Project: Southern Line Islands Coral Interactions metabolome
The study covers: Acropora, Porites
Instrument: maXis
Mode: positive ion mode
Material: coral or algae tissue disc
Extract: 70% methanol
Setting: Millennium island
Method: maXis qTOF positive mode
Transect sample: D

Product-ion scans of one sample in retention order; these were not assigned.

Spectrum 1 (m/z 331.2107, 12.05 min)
**++++ over 50%** 331.211
**++ 5 to 20%** 329.195; 329.133; 316.234; 313.177; 275.125; 273.161; 273.115; 255.161; 252.899; 251.749; 243.068; 242.113; 240.141; 202.089; 197.078; 175.077; 173.058; 155.181; 155.047; 136.158; 115.074; 113.880; 47.975
**+ up to 5%** 271.856; 269.283

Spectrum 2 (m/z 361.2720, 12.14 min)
**++++ over 50%** 359.198; 275.158; 193.086; 158.963
**+++ 20 to 50%** 361.267; 359.249; 358.338; 306.130; 305.208; 303.188; 295.125; 288.171; 286.114; 273.139; 263.087; 242.159; 235.039; 229.881; 223.162; 219.856; 216.071; 203.132; 168.109; 163.107; 159.965; 150.086; 149.115; 116.956

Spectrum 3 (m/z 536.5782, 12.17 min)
**++++ over 50%** 536.577; 284.292; 282.314
**+++ 20 to 50%** 534.613; 534.579; 534.341; 533.566; 533.337; 520.574; 496.275; 495.285; 493.549; 492.559; 466.279; 461.335; 431.267; 416.236; 377.262; 373.964; 351.221; 294.172; 268.315; 259.084; 254.285; 232.210; 219.139; 201.162; 140.079

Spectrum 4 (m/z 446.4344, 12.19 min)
**++++ over 50%** 444.353; 444.287; 443.340; 429.405; 418.488; 404.314; 389.244; 377.148; 373.234; 359.298; 359.178; 335.169; 333.271; 315.261; 277.145; 237.108; 234.115; 233.117; 226.019; 225.113; 225.067; 205.159; 193.081; 181.084; 107.964
**+++ 20 to 50%** 444.322; 275.164; 238.143

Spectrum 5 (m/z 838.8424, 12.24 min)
**++++ over 50%** 498.905; 430.916; 362.929; 226.949
**+++ 20 to 50%** 431.922
**++ 5 to 20%** 808.579; 705.568; 627.626; 616.487; 565.249; 552.606; 525.305; 524.612; 519.178; 461.229; 447.012; 430.735; 389.329; 387.211; 358.187; 349.174; 325.399; 294.934; 277.138; 253.244; 221.153; 207.131; 204.126

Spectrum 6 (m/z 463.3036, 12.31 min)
**++++ over 50%** 463.303
**+++ 20 to 50%** 461.356; 461.337; 461.281
**++ 5 to 20%** 460.355; 443.356; 409.105; 404.753; 401.303; 393.206; 359.252; 329.176; 305.244; 287.200; 279.178; 275.132; 263.153; 251.124; 225.108; 221.080; 215.090; 200.196; 193.085; 189.018; 149.096; 140.046; 137.092; 121.098

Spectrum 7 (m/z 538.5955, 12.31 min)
**++++ over 50%** 538.593; 536.598; 284.294; 256.267
**+++ 20 to 50%** 536.340; 535.437; 503.312; 495.260; 482.525; 419.329; 383.668; 341.169; 333.144; 324.378; 293.140; 282.312; 265.168; 255.286; 254.286; 253.179; 253.155; 226.956; 221.104; 191.027; 182.073; 177.091; 158.963; 155.070

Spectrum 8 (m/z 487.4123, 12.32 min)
**++++ over 50%** 487.411; 485.393
**+++ 20 to 50%** 471.343; 427.253; 362.207; 261.146; 226.953; 149.020
**++ 5 to 20%** 485.279; 482.934; 431.312; 431.182; 427.366; 405.258; 405.157; 380.241; 354.236; 319.134; 316.097; 301.175; 289.109; 267.116; 181.083; 161.138; 158.966; 137.102; 113.100; 80.995

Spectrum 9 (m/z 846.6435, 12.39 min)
**++++ over 50%** 522.595; 226.951
**+++ 20 to 50%** 845.101; 843.778; 843.680; 842.677; 686.444; 685.604; 663.455; 571.212; 524.617; 523.601; 493.167; 451.255; 439.152; 430.916; 399.168; 392.216; 389.253; 379.905; 363.301; 362.925; 268.966; 251.205; 185.118; 176.944; 153.053; 127.076

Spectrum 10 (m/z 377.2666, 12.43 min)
**++++ over 50%** 375.244; 317.196; 263.155
**+++ 20 to 50%** 377.267; 375.170; 374.215; 358.234; 357.198; 333.170; 319.184; 317.104; 315.062; 307.125; 302.192; 301.130; 291.231; 289.123; 277.154; 277.107; 243.060; 234.111; 207.084; 206.120; 197.947; 193.085; 158.096; 139.038; 137.092

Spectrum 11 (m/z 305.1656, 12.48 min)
**++++ over 50%** 305.162
**+++ 20 to 50%** 303.186; 303.151; 293.049; 289.133; 287.258; 287.113; 258.074; 257.109; 249.108; 236.141; 210.126; 208.171; 199.030; 195.984; 190.154; 178.983; 159.979; 149.085; 137.062; 121.959
**+ up to 5%** 175.041

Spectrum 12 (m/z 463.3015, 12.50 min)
**++++ over 50%** 463.297
**+++ 20 to 50%** 461.341; 461.287; 461.257
**++ 5 to 20%** 460.341; 448.244; 405.331; 403.307; 375.284; 361.228; 359.226; 335.178; 313.172; 279.196; 277.136; 261.079; 260.131; 259.038; 237.096; 227.256; 190.121; 182.050; 177.103; 171.086; 137.098; 127.031; 123.045; 121.064
